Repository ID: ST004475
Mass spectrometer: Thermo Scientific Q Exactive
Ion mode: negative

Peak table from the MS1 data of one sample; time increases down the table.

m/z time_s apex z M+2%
179.038 549 2.1e5 - -
177.040 549 7.5e4 - -
205.035 551 4.8e4 - -
148.906 553 1.1e5 - -
166.975 553 1.7e5 - -
83.050 554 2.9e4 - -
448.004 555 3.7e4 - -
169.985 555 3.0e4 - -
140.964 555 2.1e5 - -
259.022 555 4.1e4 - -
198.954 556 5.7e4 - -
141.071 557 2.1e5 - -
252.486 558 3.3e5 - -
505.979 558 1.1e5 - -
148.906 558 1.1e5 - -
156.895 559 3.6e4 - -
140.964 561 2.1e5 - -
160.893 561 4.7e4 - -
338.067 561 3.8e4 - -
162.893 562 6.3e4 - -
136.863 562 5.4e4 - -
159.894 562 4.6e4 - -
148.906 565 1.1e5 - -
410.564 565 5.9e4 2 -
240.871 565 3.1e4 - -
83.049 569 4.3e4 - -
217.108 569 3.2e4 - -
141.070 570 2.1e5 - -
179.038 572 2.4e5 - -
425.081 572 1.0e5 1 -
171.911 573 4.8e4 - -
83.001 573 2.8e4 - -
159.939 574 3.3e5 - -
156.945 574 6.1e4 - -
236.953 574 6.0e4 - -
136.892 574 1.5e5 - -
140.963 575 1.8e5 - -
135.895 575 5.2e4 - -
117.929 575 2.9e5 1 -
140.963 575 2.0e5 - -
142.925 575 5.7e4 - -
289.115 575 4.3e4 - -
179.038 576 2.3e5 - -
114.934 576 1.4e5 - -
195.906 576 7.0e4 - -
216.854 576 5.2e4 - -
141.071 577 1.9e5 - -
115.921 577 9.8e4 - -
161.936 577 8.8e4 - -
97.001 577 8.1e4 - -
174.934 577 5.6e4 - -
118.927 577 8.0e4 - -
192.911 577 2.9e4 - -
156.999 578 7.9e4 - -
387.551 578 2.9e4 - -
122.033 579 1.7e5 - -
744.084 579 8.8e4 1 -
161.914 579 8.6e4 - -
184.986 580 9.6e4 - -
136.863 580 3.1e4 - -
83.050 580 3.0e4 - -
196.895 581 1.9e5 - -
113.025 581 1.4e5 - -
175.025 581 1.2e5 - -
115.004 581 8.2e4 - -
289.512 581 8.1e4 2 -
323.029 581 3.2e4 - -
402.995 582 3.3e5 1 -
96.939 582 1.4e5 - -
601.009 582 7.5e4 - -
78.936 582 4.5e4 - -
698.986 582 3.4e4 - -
294.993 582 1.1e5 - -
300.001 582 4.5e4 - -
337.040 582 3.1e4 - -
141.071 583 1.8e5 - -
265.043 583 1.1e5 - -
78.982 583 4.3e4 - -
259.022 585 9.0e4 - -
122.033 585 1.7e5 - -
148.906 585 7.8e4 - -
83.001 585 4.6e4 - -
191.106 585 4.1e4 - -
74.024 586 2.8e5 - -
102.056 586 8.8e4 - -
131.091 586 6.2e4 - -
190.936 586 5.8e4 - -
118.051 586 4.4e4 - -
262.032 586 3.9e4 - -
280.910 586 2.8e4 - -
176.936 587 2.1e5 - -
140.977 587 3.2e4 - -
115.004 588 7.1e4 - -
140.963 588 2.0e5 - -
98.974 588 1.1e5 - -
198.918 588 6.5e4 - -
434.864 588 3.2e4 - -
217.016 589 6.4e4 - -
254.913 589 3.3e4 - -
216.928 590 2.7e5 - -
